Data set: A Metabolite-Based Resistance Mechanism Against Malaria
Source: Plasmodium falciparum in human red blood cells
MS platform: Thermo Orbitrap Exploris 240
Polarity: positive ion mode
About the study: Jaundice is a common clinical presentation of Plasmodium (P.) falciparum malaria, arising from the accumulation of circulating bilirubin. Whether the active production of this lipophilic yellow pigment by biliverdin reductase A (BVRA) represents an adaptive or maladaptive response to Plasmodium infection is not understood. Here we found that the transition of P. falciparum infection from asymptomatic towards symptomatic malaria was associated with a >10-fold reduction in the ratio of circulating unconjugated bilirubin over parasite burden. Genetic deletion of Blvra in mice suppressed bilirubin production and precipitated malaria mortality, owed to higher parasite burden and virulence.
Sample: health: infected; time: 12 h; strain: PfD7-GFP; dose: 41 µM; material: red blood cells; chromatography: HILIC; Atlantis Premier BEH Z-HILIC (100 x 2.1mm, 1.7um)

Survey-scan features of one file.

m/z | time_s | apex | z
837.3852 | 880 | 1.3e5 | -
793.0507 | 880 | 9.4e4 | -
798.7884 | 880 | 7.9e4 | -
795.0492 | 881 | 1.5e5 | -
801.2056 | 881 | 7.2e4 | -
888.0560 | 882 | 2.0e5 | -
805.6878 | 882 | 1.7e5 | -
838.2189 | 882 | 1.7e5 | -
840.6102 | 883 | 2.9e5 | -
800.0491 | 883 | 1.8e5 | -
799.8387 | 883 | 1.7e5 | -
839.5531 | 883 | 1.7e5 | -
849.2708 | 883 | 1.3e5 | -
890.1753 | 883 | 9.2e4 | -
795.8412 | 883 | 9.1e4 | -
892.6448 | 883 | 7.5e4 | -
250.1772 | 883 | 6.7e4 | -
799.8919 | 884 | 1.6e5 | -
798.3144 | 884 | 1.6e5 | -
838.5538 | 884 | 1.3e5 | -
839.1636 | 884 | 1.3e5 | -
794.4730 | 884 | 1.2e5 | -
850.0562 | 884 | 1.2e5 | -
886.5882 | 884 | 9.4e4 | -
342.1387 | 884 | 8.6e4 | -
839.1084 | 885 | 1.8e5 | 3
795.8939 | 885 | 1.3e5 | -
688.5923 | 885 | 1.3e5 | -
887.4666 | 885 | 1.3e5 | -
779.6991 | 885 | 1.2e5 | -
794.9988 | 885 | 9.6e4 | -
886.4111 | 885 | 7.8e4 | -
892.8790 | 885 | 2.5e5 | -
805.7404 | 885 | 1.3e5 | -
167.0124 | 886 | 4.2e5 | -
840.5546 | 886 | 3.3e5 | -
723.2878 | 886 | 3.0e5 | -
723.2394 | 886 | 2.0e5 | -
845.6057 | 886 | 1.8e5 | 1
797.8945 | 886 | 1.6e5 | -
837.2195 | 886 | 1.3e5 | -
756.5997 | 886 | 1.2e5 | -
754.9997 | 886 | 9.8e4 | -
894.5238 | 886 | 9.7e4 | -
795.3144 | 886 | 8.4e4 | -
846.5507 | 886 | 7.4e4 | -
427.0943 | 887 | 5.5e5 | 1
431.1015 | 887 | 2.8e5 | -
891.5281 | 887 | 2.7e5 | -
842.6649 | 887 | 2.4e5 | -
805.6341 | 887 | 2.0e5 | -
838.6089 | 887 | 1.5e5 | -
837.1621 | 887 | 1.3e5 | -
795.4705 | 887 | 1.2e5 | -
793.2616 | 887 | 1.2e5 | -
794.5246 | 887 | 1.1e5 | -
799.6840 | 887 | 1.1e5 | -
890.1157 | 887 | 1.0e5 | -
838.4961 | 887 | 9.8e4 | -
797.7360 | 887 | 9.3e4 | -
449.0762 | 887 | 8.1e4 | -
837.4388 | 888 | 2.0e5 | -
796.5256 | 888 | 2.0e5 | -
759.1496 | 888 | 1.7e5 | -
887.4084 | 888 | 1.6e5 | -
798.4198 | 888 | 1.5e5 | -
888.9983 | 888 | 1.4e5 | -
93.5006 | 888 | 6.9e4 | -
842.5539 | 889 | 2.6e5 | -
890.0567 | 889 | 2.6e5 | -
850.2242 | 889 | 1.8e5 | -
894.3482 | 889 | 1.8e5 | -
802.4188 | 889 | 1.7e5 | -
844.5508 | 889 | 1.7e5 | -
842.9431 | 889 | 1.7e5 | 3
893.5873 | 889 | 1.5e5 | -
802.2607 | 889 | 1.2e5 | -
844.8285 | 889 | 1.2e5 | -
758.5502 | 889 | 1.2e5 | -
805.7935 | 889 | 1.0e5 | -
846.2741 | 889 | 7.5e4 | 3
891.4096 | 890 | 1.9e5 | -
837.2730 | 890 | 1.9e5 | -
892.2335 | 890 | 1.8e5 | -
799.9454 | 890 | 1.8e5 | -
896.4675 | 890 | 1.8e5 | -
840.0520 | 890 | 1.7e5 | -
802.3129 | 890 | 1.5e5 | -
794.2078 | 890 | 1.2e5 | -
850.6134 | 890 | 1.1e5 | -
723.5267 | 890 | 1.0e5 | -
845.8862 | 890 | 8.5e4 | -
128.0703 | 890 | 6.8e4 | -
796.2104 | 891 | 3.6e5 | -
838.0525 | 891 | 2.2e5 | -
887.9367 | 891 | 1.5e5 | 1
896.2899 | 891 | 1.5e5 | -
798.8930 | 891 | 1.3e5 | -
800.1548 | 891 | 9.7e4 | -
794.3141 | 891 | 7.7e4 | -
760.1997 | 892 | 1.7e5 | -
798.5256 | 892 | 1.6e5 | -
850.5032 | 892 | 1.4e5 | -
885.9109 | 892 | 1.0e5 | -
756.6511 | 892 | 8.6e4 | -
837.5002 | 892 | 7.2e4 | -
797.6315 | 893 | 2.4e5 | -
794.8926 | 893 | 2.2e5 | -
797.8417 | 893 | 1.5e5 | -
813.1098 | 893 | 1.0e5 | -
838.2735 | 894 | 1.9e5 | -
794.6295 | 894 | 1.8e5 | -
896.8190 | 894 | 1.8e5 | -
794.0499 | 894 | 1.8e5 | -
802.3640 | 894 | 1.7e5 | -
893.4699 | 895 | 2.0e5 | -
799.7341 | 895 | 1.9e5 | -
888.4679 | 895 | 1.7e5 | -
757.7513 | 895 | 1.5e5 | -
758.4513 | 895 | 1.5e5 | -
893.7012 | 895 | 1.3e5 | -
839.9420 | 895 | 1.2e5 | -
845.6630 | 895 | 8.4e4 | -
843.3310 | 896 | 3.5e5 | -
840.1651 | 896 | 2.3e5 | -
837.8847 | 896 | 2.1e5 | -
798.6842 | 896 | 1.4e5 | -
795.9467 | 896 | 1.0e5 | -
793.4175 | 896 | 9.9e4 | -
796.1037 | 896 | 2.3e5 | -
839.3331 | 896 | 2.0e5 | 3
840.7765 | 896 | 1.3e5 | -
847.2183 | 896 | 1.2e5 | -
839.3843 | 896 | 1.2e5 | -
888.7629 | 896 | 1.2e5 | -
888.6437 | 896 | 1.0e5 | -
889.5835 | 896 | 1.0e5 | -
852.1576 | 896 | 8.6e4 | -
368.2188 | 896 | 7.1e4 | -
799.5792 | 897 | 3.9e5 | -
857.1667 | 897 | 1.9e5 | -
885.6863 | 897 | 1.6e5 | -
885.6308 | 897 | 1.5e5 | -
847.1092 | 897 | 9.7e4 | -
98.9678 | 897 | 7.7e4 | -
389.1312 | 897 | 7.0e4 | -
795.9979 | 898 | 2.5e5 | -
756.4504 | 898 | 1.7e5 | -
798.6315 | 898 | 1.7e5 | -
858.3366 | 898 | 1.5e5 | -
758.2992 | 898 | 1.4e5 | -
885.7985 | 898 | 9.3e4 | -
251.1849 | 898 | 8.1e4 | -
846.5505 | 899 | 2.0e5 | 2
793.9966 | 899 | 2.0e5 | -
887.2895 | 899 | 1.9e5 | -
759.8990 | 899 | 1.6e5 | -
800.4186 | 899 | 1.4e5 | -
758.0009 | 899 | 1.2e5 | -
857.7687 | 899 | 9.7e4 | -
759.0991 | 900 | 1.9e5 | -
798.7888 | 900 | 1.7e5 | -
395.1221 | 900 | 1.6e5 | -
886.4673 | 900 | 1.5e5 | -
848.0496 | 900 | 1.4e5 | -
890.2344 | 900 | 1.3e5 | -
847.9954 | 900 | 1.1e5 | -
352.2450 | 900 | 7.8e4 | -
721.3822 | 901 | 5.0e5 | -
843.9988 | 901 | 2.3e5 | -
758.1998 | 901 | 2.0e5 | -
888.3509 | 901 | 1.8e5 | -
896.3477 | 901 | 1.7e5 | -
794.5773 | 901 | 1.7e5 | -
798.4199 | 901 | 1.5e5 | -
802.2599 | 901 | 1.3e5 | -
886.5818 | 901 | 1.3e5 | -
894.5259 | 901 | 1.3e5 | -
885.3481 | 901 | 1.1e5 | -
842.0545 | 902 | 2.3e5 | -
798.5781 | 902 | 2.2e5 | -
796.6835 | 902 | 1.8e5 | -
759.6513 | 902 | 1.7e5 | -
758.4998 | 902 | 1.5e5 | -
759.7018 | 902 | 1.4e5 | -
688.5018 | 902 | 1.3e5 | -
756.9502 | 902 | 1.2e5 | -
61.0395 | 902 | 7.0e4 | -
721.3346 | 903 | 4.0e5 | -
838.8308 | 903 | 3.3e5 | -
796.6297 | 903 | 2.7e5 | 1
802.4704 | 903 | 2.7e5 | -
799.8383 | 903 | 2.5e5 | -
723.2395 | 903 | 2.3e5 | -
844.7182 | 903 | 1.9e5 | -
802.4183 | 903 | 1.8e5 | -
805.8974 | 903 | 1.7e5 | -
858.1694 | 903 | 1.6e5 | -
813.3188 | 903 | 1.5e5 | -
836.4407 | 903 | 1.5e5 | -
793.9444 | 903 | 1.4e5 | -
837.3301 | 903 | 1.2e5 | -
793.2605 | 903 | 1.2e5 | -
846.4949 | 903 | 1.1e5 | -
892.2927 | 904 | 2.6e5 | -
838.6088 | 904 | 1.9e5 | -
797.8423 | 904 | 1.6e5 | -
793.2079 | 904 | 1.4e5 | -
837.7739 | 904 | 1.3e5 | -
210.1095 | 904 | 1.2e5 | -
845.8289 | 904 | 1.0e5 | -
888.5835 | 904 | 1.0e5 | -
795.7880 | 904 | 8.9e4 | -
892.6446 | 904 | 8.2e4 | -
128.0703 | 904 | 7.4e4 | -
798.0520 | 905 | 2.6e5 | -
794.6830 | 905 | 2.2e5 | 1
805.5280 | 905 | 1.9e5 | -
846.7737 | 905 | 1.8e5 | -
840.8881 | 905 | 1.8e5 | -
805.8455 | 905 | 1.7e5 | -
798.8924 | 905 | 1.6e5 | -
796.5782 | 905 | 1.4e5 | -
892.4688 | 905 | 1.4e5 | -
756.6517 | 905 | 1.4e5 | -
813.0038 | 905 | 1.3e5 | -
882.4101 | 905 | 1.0e5 | -
794.7354 | 906 | 3.2e5 | -
838.7770 | 906 | 2.7e5 | -
800.2614 | 906 | 2.0e5 | -
842.9986 | 906 | 1.5e5 | -
839.8299 | 906 | 1.4e5 | -
794.2075 | 906 | 1.4e5 | -
849.1609 | 906 | 1.3e5 | -
887.1730 | 906 | 1.0e5 | -
887.7595 | 906 | 8.7e4 | -
840.1087 | 907 | 2.3e5 | -
885.5754 | 907 | 2.1e5 | -
795.3671 | 907 | 1.6e5 | -
793.8413 | 907 | 1.6e5 | -
888.9970 | 907 | 1.1e5 | -
754.9980 | 907 | 1.1e5 | -
843.4427 | 907 | 3.9e5 | -
889.7031 | 907 | 2.9e5 | -
888.4668 | 907 | 2.7e5 | -
723.3823 | 907 | 2.5e5 | -
893.5292 | 907 | 1.7e5 | -
721.0482 | 907 | 1.5e5 | -
886.2328 | 907 | 1.3e5 | -
794.4712 | 907 | 1.2e5 | -
754.2468 | 907 | 1.1e5 | -
794.6294 | 908 | 2.4e5 | -
843.2759 | 908 | 1.7e5 | -
795.5263 | 908 | 1.7e5 | -
885.7984 | 908 | 1.6e5 | -
844.7765 | 908 | 1.6e5 | -
759.7516 | 908 | 1.6e5 | -
843.1090 | 908 | 1.5e5 | -
888.8213 | 908 | 1.5e5 | -
850.0544 | 908 | 1.4e5 | -
887.0539 | 908 | 1.2e5 | -
347.2282 | 908 | 1.1e5 | -
756.2492 | 908 | 9.2e4 | -
794.1566 | 909 | 2.7e5 | -
844.6624 | 909 | 2.5e5 | -
858.2251 | 909 | 2.1e5 | -
758.3504 | 909 | 1.9e5 | -
805.6350 | 909 | 1.7e5 | -
888.3515 | 909 | 1.6e5 | -
794.2618 | 909 | 1.3e5 | -
887.1147 | 909 | 1.3e5 | -
838.4965 | 909 | 1.3e5 | -
839.5546 | 909 | 1.2e5 | -
755.1981 | 909 | 1.0e5 | -
805.7393 | 910 | 2.9e5 | -
896.8198 | 910 | 2.2e5 | -
889.1744 | 910 | 1.8e5 | -
837.2194 | 910 | 1.7e5 | -
813.2145 | 910 | 1.5e5 | -
892.4110 | 910 | 1.4e5 | -
287.0802 | 910 | 8.9e4 | -
893.9945 | 911 | 2.1e5 | -
842.8314 | 911 | 1.9e5 | -
797.6848 | 911 | 1.9e5 | -
802.3656 | 911 | 1.6e5 | -
838.4420 | 911 | 1.4e5 | -
849.3861 | 911 | 1.3e5 | -
887.6432 | 911 | 1.3e5 | -
836.7185 | 911 | 9.9e4 | -
88.5855 | 911 | 7.2e4 | -
839.7759 | 912 | 2.8e5 | -
887.4078 | 912 | 2.4e5 | -
797.7893 | 912 | 2.4e5 | -
891.5867 | 912 | 2.0e5 | -
842.9991 | 912 | 1.8e5 | -
885.7420 | 912 | 1.7e5 | -
887.5856 | 912 | 1.6e5 | -
688.6384 | 912 | 1.3e5 | -
802.3131 | 912 | 1.2e5 | -
858.4479 | 912 | 1.2e5 | -
803.3101 | 912 | 1.0e5 | -
98.9678 | 912 | 8.6e4 | -
858.1143 | 913 | 2.4e5 | -
890.1168 | 913 | 2.2e5 | -
850.1693 | 913 | 1.3e5 | -
890.1734 | 913 | 1.1e5 | -
798.8931 | 913 | 1.1e5 | -
793.5227 | 913 | 1.0e5 | -
840.1648 | 914 | 2.8e5 | -
723.1441 | 914 | 2.2e5 | -
837.2749 | 914 | 2.1e5 | -
850.1125 | 914 | 2.1e5 | -
813.1618 | 914 | 2.0e5 | -
844.9425 | 914 | 1.9e5 | -
797.5804 | 914 | 1.8e5 | -
892.7618 | 914 | 1.8e5 | -
796.5253 | 914 | 1.8e5 | -
758.5503 | 914 | 1.8e5 | -
797.7367 | 914 | 1.6e5 | -
858.2814 | 914 | 1.6e5 | -
758.6499 | 914 | 1.4e5 | -
845.0551 | 914 | 9.0e4 | -
93.5068 | 914 | 7.4e4 | -
125.9859 | 915 | 3.7e5 | -
798.9456 | 915 | 2.0e5 | -
893.7039 | 915 | 1.4e5 | -
757.8011 | 915 | 1.2e5 | -
757.7515 | 915 | 1.2e5 | -
839.8867 | 915 | 1.2e5 | -
93.4574 | 915 | 8.5e4 | -
319.0716 | 916 | 2.7e5 | -
846.6631 | 916 | 2.5e5 | -
839.4980 | 916 | 1.9e5 | -
837.3838 | 916 | 1.8e5 | -
894.2893 | 916 | 1.7e5 | -
795.4716 | 916 | 1.6e5 | -
892.2922 | 916 | 1.5e5 | -
893.6421 | 916 | 1.5e5 | -
803.3641 | 916 | 1.4e5 | -
755.1469 | 916 | 1.2e5 | -
888.1151 | 917 | 3.6e5 | -
721.5254 | 917 | 3.0e5 | -
894.4668 | 917 | 2.0e5 | -
850.6145 | 917 | 1.1e5 | -
797.6313 | 917 | 9.9e4 | -
839.7201 | 918 | 2.6e5 | -
836.3285 | 918 | 2.5e5 | -
800.3663 | 918 | 1.6e5 | -
589.0432 | 918 | 1.0e5 | -
405.0087 | 919 | 2.4e5 | -
885.5211 | 919 | 2.1e5 | -
805.7906 | 919 | 1.4e5 | -
759.9479 | 919 | 1.2e5 | -
422.0353 | 919 | 1.2e5 | -
799.6329 | 919 | 4.6e5 | -
584.0878 | 919 | 4.5e5 | -
798.1578 | 919 | 2.4e5 | -
837.1625 | 919 | 2.4e5 | -
794.9980 | 919 | 2.3e5 | -
850.1112 | 919 | 1.8e5 | -
755.0998 | 919 | 1.7e5 | -
848.3273 | 919 | 1.6e5 | -
798.8402 | 919 | 1.6e5 | -
794.0490 | 919 | 1.6e5 | -
889.0582 | 919 | 1.5e5 | -
837.8302 | 919 | 1.4e5 | -
887.8196 | 919 | 1.2e5 | -
804.6297 | 919 | 1.1e5 | -
840.7765 | 920 | 2.5e5 | -
885.6299 | 920 | 1.7e5 | -
858.3365 | 920 | 1.3e5 | -
758.0505 | 920 | 1.3e5 | -
845.6622 | 920 | 1.0e5 | -
723.3353 | 921 | 3.0e5 | -
892.1745 | 921 | 2.5e5 | -
888.5266 | 921 | 1.9e5 | -
795.5788 | 921 | 1.8e5 | -
760.3481 | 921 | 1.6e5 | -
756.3981 | 921 | 1.5e5 | -
837.5540 | 921 | 1.1e5 | -
756.4996 | 922 | 2.7e5 | -
800.2611 | 922 | 1.9e5 | -
794.1549 | 922 | 1.7e5 | -
755.1981 | 922 | 1.2e5 | -
723.4303 | 923 | 2.3e5 | -
802.2593 | 923 | 2.2e5 | -
887.9383 | 923 | 1.5e5 | -
885.4078 | 924 | 2.1e5 | -
846.3299 | 924 | 1.9e5 | -
802.3654 | 924 | 1.9e5 | -
798.5792 | 924 | 1.8e5 | -
844.1083 | 924 | 1.7e5 | -
888.8805 | 924 | 1.6e5 | -
802.0484 | 924 | 1.2e5 | -
98.9678 | 924 | 9.0e4 | -
795.9467 | 925 | 2.2e5 | -
186.9806 | 925 | 2.1e5 | -
760.1484 | 925 | 1.8e5 | -
850.5582 | 925 | 1.6e5 | -
891.4104 | 925 | 1.4e5 | -
